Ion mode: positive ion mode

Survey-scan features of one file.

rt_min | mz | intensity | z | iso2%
15.81 | 671.643 | 1.8e1 | - | -
15.81 | 140.971 | 1.6e1 | - | -
15.81 | 703.688 | 1.4e1 | - | -
15.81 | 871.549 | 1.1e1 | - | -
15.82 | 141.989 | 4.8e1 | - | -
15.82 | 546.503 | 3.0e1 | - | -
15.82 | 644.623 | 3.0e1 | - | -
15.82 | 642.593 | 2.9e1 | - | -
15.82 | 549.512 | 2.5e1 | - | -
15.82 | 138.985 | 1.6e1 | - | -
15.82 | 547.496 | 1.6e1 | - | -
15.83 | 554.568 | 4.8e1 | - | -
15.84 | 628.587 | 3.7e1 | - | -
15.84 | 537.527 | 3.1e1 | - | -
15.84 | 520.489 | 2.9e1 | - | -
15.84 | 678.687 | 2.7e1 | - | -
15.84 | 556.587 | 2.4e1 | - | -
15.84 | 583.609 | 2.3e1 | - | -
15.84 | 704.719 | 1.9e1 | - | -
15.84 | 939.604 | 1.7e1 | - | -
15.84 | 495.475 | 1.6e1 | - | -
15.84 | 355.287 | 1.2e1 | - | -
15.84 | 102.098 | 9.1e0 | - | -
15.85 | 637.652 | 3.2e1 | - | -
15.85 | 595.607 | 2.9e1 | - | -
15.85 | 565.553 | 2.7e1 | - | -
15.85 | 541.562 | 2.4e1 | - | -
15.85 | 840.513 | 1.6e1 | - | -
15.85 | 726.700 | 1.6e1 | - | -
15.85 | 571.604 | 1.2e1 | - | -
15.86 | 577.554 | 3.9e1 | - | -
15.86 | 605.594 | 2.9e1 | - | -
15.86 | 555.585 | 2.4e1 | - | -
15.86 | 651.666 | 2.4e1 | - | -
15.86 | 113.969 | 1.6e1 | - | -
15.86 | 528.548 | 1.5e1 | - | -
15.86 | 371.281 | 1.2e1 | - | -
15.86 | 619.444 | 8.4e0 | - | -
15.86 | 243.893 | 4.9e1 | - | -
15.86 | 567.582 | 3.7e1 | - | -
15.86 | 614.562 | 3.5e1 | 1 | -
15.86 | 413.280 | 2.3e1 | - | -
15.86 | 700.687 | 2.2e1 | - | -
15.86 | 613.556 | 2.1e1 | - | -
15.86 | 694.659 | 1.9e1 | - | -
15.86 | 241.892 | 1.8e1 | - | -
15.86 | 521.496 | 1.7e1 | - | -
15.86 | 102.128 | 1.7e1 | - | -
15.86 | 117.964 | 1.3e1 | - | -
15.86 | 519.462 | 1.2e1 | - | -
15.87 | 579.576 | 4.2e1 | - | -
15.87 | 664.680 | 3.8e1 | - | -
15.87 | 146.984 | 3.3e1 | - | -
15.87 | 284.920 | 2.4e1 | - | -
15.87 | 569.601 | 2.2e1 | - | -
15.87 | 702.699 | 2.0e1 | - | -
15.87 | 708.731 | 1.3e1 | - | -
15.88 | 186.989 | 3.0e1 | - | -
15.88 | 561.521 | 2.2e1 | - | -
15.88 | 484.494 | 2.0e1 | - | -
15.88 | 570.490 | 1.8e1 | - | -
15.88 | 663.469 | 1.7e1 | - | -
15.88 | 813.504 | 1.3e1 | - | -
15.89 | 622.637 | 4.9e1 | - | -
15.89 | 589.553 | 2.9e1 | - | -
15.89 | 692.703 | 2.5e1 | - | -
15.89 | 520.495 | 2.3e1 | - | -
15.89 | 401.294 | 2.1e1 | - | -
15.89 | 341.277 | 1.9e1 | - | -
15.89 | 715.219 | 1.9e1 | - | -
15.90 | 676.673 | 3.5e1 | - | -
15.90 | 535.509 | 3.4e1 | - | -
15.90 | 539.541 | 3.1e1 | - | -
15.90 | 652.651 | 3.1e1 | - | -
15.90 | 496.483 | 3.0e1 | - | -
15.90 | 666.695 | 2.9e1 | - | -
15.90 | 511.503 | 2.2e1 | - | -
15.90 | 504.462 | 2.0e1 | - | -
15.90 | 500.515 | 1.5e1 | - | -
15.91 | 650.666 | 4.8e1 | - | -
15.91 | 526.536 | 3.9e1 | - | -
15.91 | 619.612 | 2.9e1 | - | -
15.91 | 689.672 | 2.4e1 | - | -
15.91 | 509.492 | 2.1e1 | - | -
15.91 | 149.026 | 1.3e1 | - | -
15.91 | 638.664 | 4.1e1 | - | -
15.91 | 551.545 | 3.9e1 | - | -
15.91 | 357.270 | 2.6e1 | - | -
15.91 | 927.242 | 2.5e1 | - | -
15.91 | 145.960 | 2.5e1 | - | -
15.91 | 103.961 | 2.4e1 | - | -
15.91 | 625.659 | 2.3e1 | - | -
15.91 | 441.332 | 2.0e1 | - | -
15.91 | 655.615 | 1.4e1 | - | -
15.91 | 436.362 | 1.2e1 | - | -
15.91 | 124.088 | 8.1e0 | - | -
15.92 | 588.550 | 4.8e1 | - | -
15.92 | 182.971 | 4.7e1 | - | -
15.92 | 676.690 | 3.5e1 | - | -
15.92 | 518.477 | 2.9e1 | - | -
